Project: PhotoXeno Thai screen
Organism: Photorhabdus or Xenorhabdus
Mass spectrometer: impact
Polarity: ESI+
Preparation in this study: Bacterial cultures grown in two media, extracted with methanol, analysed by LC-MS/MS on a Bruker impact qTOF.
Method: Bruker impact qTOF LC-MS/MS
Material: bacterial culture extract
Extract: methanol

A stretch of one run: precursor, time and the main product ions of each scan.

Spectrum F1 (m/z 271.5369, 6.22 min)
95.0839(22%)
101.1062(11%)
105.0688(8%)
107.0843(5%)
109.1001(15%)
119.0845(5%)
123.1158(8%)
129.1014(100%)
130.0861(10%)
130.1043(10%)
133.0997(8%)
147.1137(10%)
222.1605(4%)
240.1706(6%)
243.1832(5%)
257.1974(32%)
265.8680(8%)
266.2026(15%)

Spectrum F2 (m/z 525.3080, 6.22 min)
131.0690(10%)
133.0852(100%)
155.0973(8%)
175.0952(6%)
177.1116(46%)
195.1221(7%)
221.1395(10%)
239.1498(8%)
283.1750(8%)
327.2018(5%)
371.2272(6%)
378.9612(16%)
379.2969(13%)
415.2541(7%)
427.8260(13%)
428.3279(14%)
434.8350(8%)
525.3143(10%)

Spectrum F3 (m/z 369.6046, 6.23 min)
95.0843(5%)
100.1106(100%)
101.1133(6%)
109.0999(3%)
115.0861(3%)
120.0797(4%)
128.1061(10%)
129.1016(21%)
142.0855(3%)
156.1003(14%)
213.1961(9%)
241.1908(12%)
257.1968(6%)
260.0876(3%)
290.2203(4%)
364.2862(8%)
364.9518(4%)
365.9524(4%)

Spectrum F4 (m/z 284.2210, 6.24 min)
95.0842(21%)
101.1061(7%)
105.0688(4%)
109.1000(8%)
115.0854(4%)
119.0846(3%)
123.1158(3%)
129.1014(100%)
130.1042(8%)
195.1487(3%)
205.1337(4%)
212.1750(3%)
222.1600(5%)
240.1709(5%)
243.1816(3%)
257.1966(30%)
258.1998(4%)
275.2073(4%)

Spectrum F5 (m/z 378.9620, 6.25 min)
95.0839(2%)
109.1001(1%)
129.1015(11%)
257.1971(3%)
289.2172(1%)
294.8922(4%)
295.2266(2%)
338.3055(1%)
364.9462(2%)
367.2837(2%)
372.9584(13%)
373.2912(10%)
373.9577(1%)
374.9603(3%)
375.2946(2%)
376.7796(4%)
377.2808(2%)
378.9619(100%)

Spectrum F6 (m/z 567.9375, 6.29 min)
95.0472(5%)
102.0665(5%)
113.0586(8%)
129.1013(5%)
131.0692(6%)
133.0853(100%)
134.0885(5%)
155.0700(5%)
155.0982(5%)
175.0961(5%)
177.1122(34%)
221.1382(7%)
239.1488(5%)
283.1754(5%)
326.2434(6%)
374.2910(14%)
378.9626(6%)
567.9392(42%)

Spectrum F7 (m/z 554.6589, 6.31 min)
133.0855(100%)
134.0888(8%)
155.0989(13%)
175.0970(8%)
177.1125(46%)
221.1380(22%)
239.1489(9%)
318.1808(11%)
327.2005(9%)
342.2665(10%)
371.2281(9%)
374.2910(12%)
374.9602(8%)
434.8330(44%)
435.3355(29%)
459.2763(11%)
503.3061(8%)
540.3164(28%)

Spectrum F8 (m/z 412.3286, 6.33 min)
100.1107(100%)
101.1138(7%)
114.0904(10%)
128.1058(21%)
129.1014(17%)
142.0854(14%)
156.1013(24%)
185.1649(7%)
199.1803(17%)
213.1599(8%)
227.1764(16%)
241.1907(5%)
340.2593(25%)
341.2623(5%)
354.2750(12%)
357.2965(9%)
407.3020(5%)
412.3286(17%)

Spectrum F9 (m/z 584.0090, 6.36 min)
131.0701(4%)
133.0853(79%)
134.0892(5%)
155.0977(5%)
175.0960(5%)
177.1120(29%)
195.1219(4%)
221.1383(11%)
239.1483(4%)
283.1742(4%)
327.2034(4%)
371.2273(4%)
378.9625(6%)
415.2555(4%)
580.3101(100%)
581.3132(49%)
582.3150(10%)
584.0109(6%)

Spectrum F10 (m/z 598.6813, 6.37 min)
113.0588(6%)
131.0696(5%)
133.0852(100%)
134.0885(8%)
175.0969(5%)
177.1119(42%)
178.1154(6%)
195.1213(4%)
221.1382(13%)
239.1490(5%)
283.1746(6%)
327.2020(5%)
371.2272(7%)
415.2546(5%)
428.8318(5%)
459.2791(5%)
596.2831(5%)
598.6845(8%)

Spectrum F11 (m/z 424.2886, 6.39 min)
100.1106(55%)
129.1017(100%)
144.0648(44%)
374.2898(51%)
408.9531(46%)
409.2880(49%)
409.9580(61%)
410.2953(60%)
411.9623(36%)
419.3018(45%)
419.8285(30%)
420.3365(67%)
420.8384(38%)
420.9673(31%)
421.8276(41%)
421.9728(36%)
422.3090(48%)
424.2889(38%)

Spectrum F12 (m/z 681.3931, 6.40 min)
124.0796(11%)
129.1026(26%)
133.0854(100%)
144.0762(16%)
166.0902(17%)
177.1117(36%)
188.1020(13%)
221.1397(14%)
428.3257(11%)
428.8344(11%)
429.3354(12%)
465.8266(32%)
481.2609(10%)
555.4322(10%)
635.3469(10%)
677.3658(11%)
679.3683(63%)
679.7076(40%)
